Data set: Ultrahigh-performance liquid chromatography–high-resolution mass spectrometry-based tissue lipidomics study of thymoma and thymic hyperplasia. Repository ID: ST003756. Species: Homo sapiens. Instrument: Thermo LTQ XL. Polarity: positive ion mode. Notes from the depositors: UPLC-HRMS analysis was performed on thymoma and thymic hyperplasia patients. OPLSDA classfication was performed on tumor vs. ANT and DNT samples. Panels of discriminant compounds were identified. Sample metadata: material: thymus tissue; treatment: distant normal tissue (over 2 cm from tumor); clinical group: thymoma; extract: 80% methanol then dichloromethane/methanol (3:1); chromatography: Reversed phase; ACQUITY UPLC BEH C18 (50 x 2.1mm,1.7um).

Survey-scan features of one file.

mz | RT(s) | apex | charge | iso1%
610.214 | 439 | 4.0e3 | - | -
129.102 | 439 | 3.3e3 | - | -
812.615 | 439 | 3.2e3 | - | -
453.387 | 439 | 3.1e3 | - | -
265.144 | 439 | 3.0e3 | - | -
438.466 | 440 | 1.6e4 | 1 | 24
796.582 | 441 | 9.4e3 | 1 | 46
613.195 | 441 | 6.8e3 | - | -
199.969 | 441 | 6.7e3 | - | -
638.214 | 441 | 5.0e3 | 1 | 47
614.177 | 442 | 1.5e4 | 1 | 25
611.170 | 442 | 6.4e3 | - | -
136.061 | 442 | 4.7e3 | - | -
429.468 | 442 | 4.6e3 | - | -
383.399 | 442 | 3.4e3 | - | -
270.207 | 442 | 3.4e3 | - | -
384.376 | 443 | 3.7e3 | - | -
568.565 | 445 | 2.1e4 | 1 | 31
384.336 | 445 | 1.3e4 | - | -
111.055 | 445 | 3.6e3 | - | -
612.203 | 445 | 3.4e3 | - | -
117.102 | 447 | 4.4e3 | - | -
429.378 | 447 | 4.3e3 | - | -
339.335 | 447 | 3.7e3 | - | -
119.089 | 447 | 3.6e3 | - | -
139.123 | 448 | 5.8e3 | - | -
280.163 | 448 | 5.3e3 | - | -
718.583 | 449 | 3.4e3 | - | -
792.601 | 450 | 4.7e3 | - | -
718.573 | 451 | 5.7e3 | 1 | 45
794.605 | 452 | 4.5e4 | 1 | 42
198.094 | 452 | 8.6e3 | - | -
429.421 | 452 | 8.0e3 | - | -
743.600 | 453 | 4.0e3 | - | -
781.637 | 453 | 3.2e3 | - | -
384.330 | 454 | 7.1e3 | - | -
556.492 | 454 | 3.9e3 | - | -
766.549 | 455 | 6.9e3 | - | -
429.459 | 455 | 4.6e3 | - | -
199.960 | 456 | 6.2e3 | - | -
146.165 | 457 | 3.0e3 | - | -
792.552 | 458 | 3.5e3 | - | -
136.062 | 458 | 3.4e3 | - | -
840.499 | 458 | 3.3e3 | - | -
773.587 | 459 | 2.2e4 | 1 | 24
384.337 | 459 | 1.6e4 | - | -
522.523 | 459 | 1.3e4 | 1 | 46
429.395 | 459 | 1.3e4 | 1 | 30
429.416 | 459 | 1.3e4 | 1 | 26
199.963 | 459 | 8.1e3 | - | -
144.102 | 459 | 7.6e3 | - | -
509.583 | 459 | 7.1e3 | - | -
338.331 | 459 | 7.0e3 | - | -
789.667 | 459 | 6.5e3 | 1 | 39
384.365 | 459 | 6.3e3 | - | -
231.116 | 459 | 6.2e3 | - | -
746.508 | 459 | 6.1e3 | 1 | 51
442.399 | 459 | 4.5e3 | - | -
385.359 | 459 | 4.4e3 | - | -
158.118 | 459 | 3.6e3 | - | -
758.546 | 459 | 3.4e3 | - | -
594.581 | 459 | 3.3e3 | - | -
428.392 | 459 | 3.2e3 | - | -
520.580 | 460 | 2.4e4 | - | -
767.685 | 460 | 1.3e4 | 1 | 57
429.391 | 460 | 1.0e4 | 1 | 37
612.193 | 460 | 9.7e3 | - | -
429.431 | 460 | 4.2e3 | - | -
429.386 | 461 | 4.6e3 | - | -
190.105 | 461 | 3.7e3 | - | -
455.420 | 461 | 3.4e3 | - | -
384.378 | 461 | 3.2e3 | - | -
772.584 | 462 | 5.3e4 | - | -
508.580 | 462 | 1.9e4 | - | -
429.443 | 462 | 5.9e3 | - | -
385.342 | 462 | 4.9e3 | - | -
294.982 | 462 | 3.8e3 | - | -
834.599 | 463 | 3.0e4 | 1 | 49
674.511 | 463 | 8.5e3 | 1 | 37
521.583 | 464 | 7.4e3 | - | -
352.321 | 464 | 3.1e3 | - | -
384.384 | 464 | 3.1e3 | - | -
384.317 | 464 | 3.0e3 | - | -
906.609 | 465 | 3.5e3 | - | -
798.599 | 465 | 3.0e3 | - | -
1172.033 | 466 | 4.0e3 | - | -
146.081 | 466 | 3.5e3 | - | -
286.927 | 466 | 3.1e3 | - | -
810.599 | 467 | 3.8e4 | 1 | 43
360.362 | 467 | 4.3e3 | - | -
1000.786 | 468 | 1.5e4 | 1 | 68
731.490 | 468 | 1.3e4 | 1 | 56
708.537 | 468 | 1.1e4 | 1 | 47
708.482 | 468 | 1.1e4 | - | -
776.556 | 468 | 8.8e3 | 1 | 54
680.453 | 468 | 8.6e3 | - | -
722.499 | 468 | 7.6e3 | - | -
1157.011 | 468 | 7.0e3 | 1 | 99
1068.772 | 468 | 5.4e3 | - | -
551.298 | 468 | 4.2e3 | - | -
1183.026 | 468 | 4.2e3 | 1 | 94
708.472 | 468 | 4.0e3 | - | -
1046.792 | 469 | 3.6e4 | 1 | 67
736.542 | 469 | 3.5e4 | 1 | 45
685.435 | 469 | 1.9e4 | 1 | 55
701.408 | 469 | 1.9e4 | 1 | 41
722.524 | 469 | 1.1e4 | 1 | 45
1091.850 | 469 | 1.1e4 | 1 | 79
905.592 | 469 | 8.7e3 | - | -
734.526 | 469 | 5.5e3 | - | -
966.254 | 469 | 4.7e3 | - | -
772.525 | 469 | 3.3e3 | - | -
331.340 | 469 | 3.1e3 | - | -
124.039 | 469 | 3.1e3 | - | -
1171.030 | 469 | 3.0e3 | - | -
764.573 | 470 | 2.8e4 | 1 | 59
851.547 | 470 | 7.4e3 | 1 | 69
658.539 | 470 | 6.4e3 | - | -
799.843 | 470 | 4.5e3 | - | -
552.312 | 470 | 3.5e3 | - | -
753.550 | 470 | 3.3e3 | - | -
198.090 | 471 | 1.2e4 | - | -
199.964 | 471 | 7.7e3 | - | -
587.463 | 471 | 4.6e3 | - | -
495.222 | 471 | 4.3e3 | - | -
723.504 | 471 | 3.3e3 | - | -
736.505 | 471 | 3.1e3 | - | -
582.509 | 472 | 4.1e4 | 1 | 32
610.539 | 472 | 8.0e3 | 1 | 39
680.508 | 472 | 7.3e3 | - | -
607.370 | 472 | 6.7e3 | - | -
694.495 | 472 | 5.8e3 | 1 | 51
608.377 | 472 | 4.7e3 | - | -
707.489 | 472 | 3.8e3 | - | -
660.639 | 472 | 3.7e3 | - | -
708.544 | 473 | 1.1e4 | - | -
708.488 | 473 | 9.1e3 | 1 | 47
680.460 | 473 | 6.2e3 | - | -
721.505 | 473 | 5.4e3 | - | -
171.067 | 473 | 4.1e3 | - | -
659.544 | 473 | 3.5e3 | - | -
799.852 | 473 | 3.5e3 | - | -
1069.778 | 473 | 3.4e3 | - | -
429.434 | 473 | 3.3e3 | - | -
551.305 | 474 | 5.5e3 | - | -
607.379 | 474 | 4.7e3 | - | -
784.541 | 474 | 3.2e3 | - | -
138.091 | 475 | 3.8e3 | - | -
344.228 | 475 | 3.1e3 | - | -
781.637 | 475 | 3.0e3 | - | -
198.089 | 476 | 1.2e4 | - | -
837.618 | 476 | 3.6e3 | - | -
388.253 | 476 | 3.1e3 | - | -
130.122 | 477 | 3.0e3 | - | -
429.422 | 478 | 5.3e3 | - | -
265.196 | 478 | 4.6e3 | - | -
128.070 | 479 | 3.0e3 | - | -
384.376 | 480 | 3.6e3 | - | -
488.394 | 480 | 3.2e3 | - | -
636.555 | 482 | 1.9e4 | 1 | 44
209.154 | 482 | 3.5e3 | - | -
331.340 | 483 | 3.1e3 | - | -
583.577 | 484 | 4.0e4 | 1 | 32
520.507 | 484 | 2.3e4 | 1 | 29
613.478 | 484 | 7.7e3 | 1 | 32
744.573 | 484 | 6.0e3 | - | -
385.339 | 484 | 5.5e3 | - | -
629.453 | 484 | 5.2e3 | - | -
723.515 | 484 | 4.4e3 | - | -
232.049 | 484 | 3.6e3 | - | -
560.500 | 485 | 1.3e4 | 1 | 37
921.858 | 485 | 1.0e4 | 1 | 59
777.570 | 485 | 3.7e3 | - | -
816.494 | 485 | 3.7e3 | - | -
296.186 | 485 | 3.6e3 | - | -
784.478 | 485 | 3.4e3 | - | -
273.494 | 486 | 4.9e3 | - | -
229.199 | 486 | 3.2e3 | - | -
722.508 | 487 | 1.1e4 | - | -
700.506 | 487 | 1.0e4 | - | -
700.559 | 487 | 9.8e3 | - | -
700.500 | 487 | 8.4e3 | - | -
384.368 | 487 | 6.5e3 | - | -
943.838 | 487 | 5.9e3 | 1 | 64
429.450 | 487 | 5.2e3 | - | -
151.096 | 487 | 4.2e3 | - | -
721.644 | 487 | 3.6e3 | - | -
168.016 | 487 | 3.5e3 | - | -
429.426 | 487 | 3.3e3 | - | -
429.384 | 487 | 3.3e3 | - | -
734.599 | 488 | 2.1e4 | 1 | 55
757.554 | 488 | 4.7e3 | - | -
850.537 | 488 | 4.6e3 | - | -
734.494 | 488 | 3.7e3 | - | -
117.102 | 488 | 3.2e3 | - | -
742.550 | 488 | 3.0e3 | - | -
700.552 | 489 | 9.7e3 | - | -
734.464 | 489 | 5.1e3 | - | -
508.580 | 490 | 2.5e4 | 1 | 38
384.371 | 490 | 5.8e3 | - | -
799.844 | 490 | 5.1e3 | - | -
618.408 | 490 | 3.9e3 | - | -
429.372 | 490 | 3.6e3 | - | -
573.445 | 490 | 3.3e3 | - | -
279.094 | 490 | 3.2e3 | - | -
767.685 | 491 | 2.0e4 | - | -
756.550 | 491 | 1.2e4 | - | -
814.557 | 491 | 9.3e3 | 1 | 43
735.610 | 491 | 7.2e3 | - | -
183.645 | 491 | 4.8e3 | - | -
772.523 | 491 | 3.9e3 | - | -
838.559 | 491 | 3.8e3 | - | -
765.575 | 491 | 3.7e3 | - | -
256.264 | 491 | 3.4e3 | - | -
384.314 | 491 | 3.2e3 | - | -
818.522 | 491 | 3.2e3 | - | -
338.334 | 492 | 6.1e3 | - | -
729.553 | 492 | 4.4e3 | - | -
272.222 | 492 | 4.2e3 | - | -
429.378 | 492 | 3.6e3 | - | -
315.516 | 492 | 3.0e3 | - | -
334.112 | 492 | 3.0e3 | - | -
734.541 | 493 | 1.9e4 | 1 | 50
734.610 | 493 | 1.5e4 | 1 | 32
789.667 | 493 | 8.9e3 | - | -
966.261 | 493 | 5.5e3 | - | -
386.762 | 493 | 4.8e3 | - | -
734.520 | 494 | 7.2e3 | - | -
731.587 | 494 | 3.1e3 | - | -
384.336 | 495 | 2.1e4 | 1 | 20
792.552 | 495 | 1.9e4 | 1 | 52
429.368 | 495 | 4.8e3 | - | -
730.539 | 495 | 4.1e3 | - | -
761.554 | 496 | 1.3e4 | - | -
768.551 | 496 | 7.5e3 | - | -
734.644 | 496 | 4.8e3 | - | -
564.534 | 497 | 1.7e4 | - | -
198.088 | 497 | 1.4e4 | - | -
760.479 | 497 | 6.1e3 | - | -
761.515 | 497 | 4.0e3 | - | -
760.402 | 497 | 3.9e3 | - | -
848.558 | 497 | 3.4e3 | - | -
283.839 | 497 | 3.0e3 | - | -
794.571 | 497 | 3.0e3 | - | -
199.966 | 498 | 1.0e4 | - | -
399.769 | 498 | 7.8e3 | - | -
761.615 | 499 | 1.8e4 | - | -
761.562 | 499 | 1.4e4 | - | -
384.363 | 499 | 1.1e4 | 1 | 25
429.445 | 499 | 5.1e3 | - | -
798.539 | 499 | 4.1e3 | - | -
607.380 | 499 | 3.5e3 | - | -
352.321 | 499 | 3.1e3 | - | -
338.331 | 500 | 1.1e4 | - | -
190.149 | 500 | 9.1e3 | - | -
565.537 | 500 | 8.0e3 | - | -
761.520 | 500 | 5.4e3 | - | -
844.535 | 500 | 5.2e3 | - | -
761.652 | 500 | 5.1e3 | - | -
190.400 | 500 | 4.1e3 | - | -
916.546 | 500 | 3.6e3 | - | -
118.122 | 500 | 3.4e3 | - | -
119.089 | 500 | 3.1e3 | - | -
300.202 | 500 | 3.1e3 | - | -
782.566 | 501 | 2.6e4 | 1 | 51
198.090 | 501 | 1.3e4 | - | -
761.625 | 501 | 1.2e4 | - | -
384.331 | 501 | 5.5e3 | - | -
761.643 | 501 | 4.9e3 | - | -
792.565 | 501 | 4.6e3 | - | -
838.559 | 501 | 3.6e3 | - | -
218.061 | 501 | 3.6e3 | - | -
812.542 | 501 | 3.2e3 | - | -
760.549 | 501 | 2.0e4 | - | -
837.617 | 501 | 1.5e4 | 1 | 28
760.519 | 501 | 1.3e4 | 1 | 50
572.441 | 501 | 7.3e3 | - | -
876.551 | 501 | 7.0e3 | 1 | 48
760.469 | 501 | 6.4e3 | - | -
760.453 | 501 | 6.0e3 | - | -
832.580 | 501 | 5.0e3 | 1 | 69
811.643 | 501 | 3.8e3 | - | -
613.479 | 501 | 3.7e3 | - | -
758.624 | 502 | 1.0e4 | - | -
760.480 | 502 | 9.0e3 | - | -
680.496 | 502 | 5.5e3 | - | -
966.278 | 502 | 4.8e3 | - | -
1022.834 | 502 | 3.8e3 | - | -
799.542 | 502 | 3.5e3 | - | -
182.165 | 502 | 3.0e3 | - | -
760.628 | 503 | 1.8e4 | - | -
760.508 | 503 | 7.4e3 | - | -
760.490 | 503 | 7.2e3 | 1 | 69
760.680 | 503 | 5.9e3 | - | -
760.694 | 503 | 5.6e3 | - | -
637.548 | 503 | 4.3e3 | - | -
426.320 | 503 | 3.0e3 | - | -
239.148 | 503 | 3.0e3 | - | -
760.639 | 504 | 1.1e4 | - | -
429.458 | 504 | 5.8e3 | - | -
157.134 | 504 | 4.2e3 | - | -
198.124 | 504 | 3.0e3 | - | -
757.621 | 505 | 2.4e4 | - | -
655.468 | 505 | 2.0e4 | 1 | 44
384.357 | 505 | 1.7e4 | - | -
385.342 | 505 | 5.4e3 | - | -
738.541 | 505 | 5.3e3 | - | -
488.393 | 505 | 3.6e3 | - | -
131.118 | 505 | 3.1e3 | - | -
284.295 | 505 | 3.0e3 | - | -
836.614 | 506 | 3.0e4 | - | -
639.495 | 506 | 2.3e4 | 1 | 40
758.635 | 507 | 4.8e3 | - | -
139.123 | 507 | 4.1e3 | - | -
355.368 | 507 | 3.8e3 | - | -
384.334 | 508 | 1.2e4 | - | -
787.628 | 508 | 4.9e3 | - | -
428.391 | 508 | 4.4e3 | - | -
634.567 | 508 | 3.7e3 | - | -
796.621 | 508 | 3.6e3 | - | -
835.819 | 508 | 3.5e3 | - | -
520.507 | 509 | 6.4e3 | - | -
708.528 | 510 | 6.8e3 | - | -
815.560 | 510 | 3.6e3 | - | -
324.217 | 512 | 3.7e3 | - | -
198.092 | 513 | 1.2e4 | - | -
138.091 | 513 | 4.8e3 | - | -
231.971 | 513 | 3.7e3 | - | -
429.431 | 513 | 3.1e3 | - | -
176.107 | 514 | 3.4e3 | - | -
760.609 | 515 | 1.5e4 | - | -
429.415 | 515 | 1.3e4 | - | -
734.598 | 515 | 5.0e3 | - | -
473.393 | 515 | 5.0e3 | - | -
760.543 | 516 | 5.9e3 | - | -
636.557 | 516 | 5.1e3 | - | -
445.399 | 517 | 3.3e3 | - | -
124.039 | 517 | 3.0e3 | - | -
413.383 | 517 | 3.0e3 | - | -
384.336 | 519 | 1.5e4 | - | -
429.390 | 519 | 8.7e3 | - | -
537.534 | 519 | 4.8e3 | - | -
442.399 | 519 | 4.1e3 | - | -
795.607 | 519 | 4.0e3 | - | -
429.435 | 519 | 3.5e3 | - | -
287.074 | 520 | 4.3e3 | - | -
279.093 | 520 | 3.3e3 | - | -
231.116 | 522 | 5.7e3 | - | -
738.624 | 522 | 3.3e3 | - | -
756.589 | 523 | 7.4e3 | - | -
734.608 | 523 | 3.2e3 | - | -
813.618 | 524 | 1.7e4 | 1 | 37
198.094 | 524 | 1.2e4 | - | -
199.960 | 524 | 8.9e3 | - | -
384.327 | 524 | 5.8e3 | - | -
652.550 | 524 | 4.1e3 | - | -
793.554 | 524 | 3.6e3 | - | -
161.071 | 524 | 3.1e3 | - | -
786.556 | 525 | 2.7e4 | - | -
786.701 | 525 | 9.8e3 | - | -
786.503 | 525 | 9.8e3 | 1 | 50
786.513 | 525 | 7.7e3 | 1 | 62
786.759 | 525 | 3.8e3 | - | -
256.176 | 525 | 3.8e3 | - | -
338.318 | 525 | 3.5e3 | - | -
742.538 | 525 | 3.1e3 | - | -
854.574 | 525 | 3.0e3 | - | -
786.721 | 526 | 7.3e3 | - | -
786.467 | 526 | 6.5e3 | - | -
760.626 | 526 | 6.0e3 | 1 | 60
429.468 | 526 | 5.5e3 | - | -
385.340 | 526 | 5.2e3 | - | -
380.316 | 526 | 3.7e3 | - | -
875.579 | 526 | 3.3e3 | - | -
777.562 | 526 | 3.3e3 | - | -
199.956 | 526 | 3.2e3 | - | -
158.117 | 526 | 3.1e3 | - | -
787.570 | 527 | 2.2e4 | 1 | 25
196.904 | 527 | 5.0e3 | - | -
903.572 | 527 | 4.6e3 | - | -
761.560 | 527 | 4.6e3 | - | -
768.704 | 527 | 4.1e3 | - | -
780.642 | 527 | 3.8e3 | - | -
786.376 | 527 | 3.8e3 | - | -
692.522 | 527 | 3.3e3 | - | -
752.559 | 528 | 1.8e4 | 1 | 47
412.777 | 528 | 1.2e4 | 2 | 41
196.653 | 528 | 9.9e3 | - | -
787.653 | 528 | 8.8e3 | - | -
824.553 | 528 | 8.4e3 | - | -
788.562 | 528 | 5.0e3 | - | -
624.519 | 528 | 4.6e3 | 1 | 45
786.388 | 528 | 4.3e3 | 3 | 165
385.359 | 528 | 3.9e3 | - | -
190.106 | 528 | 3.2e3 | - | -
360.362 | 528 | 3.2e3 | - | -
786.352 | 528 | 3.0e3 | 2 | 106
805.571 | 528 | 3.0e3 | - | -
812.615 | 529 | 3.5e4 | - | -
808.580 | 529 | 2.6e4 | 1 | 57
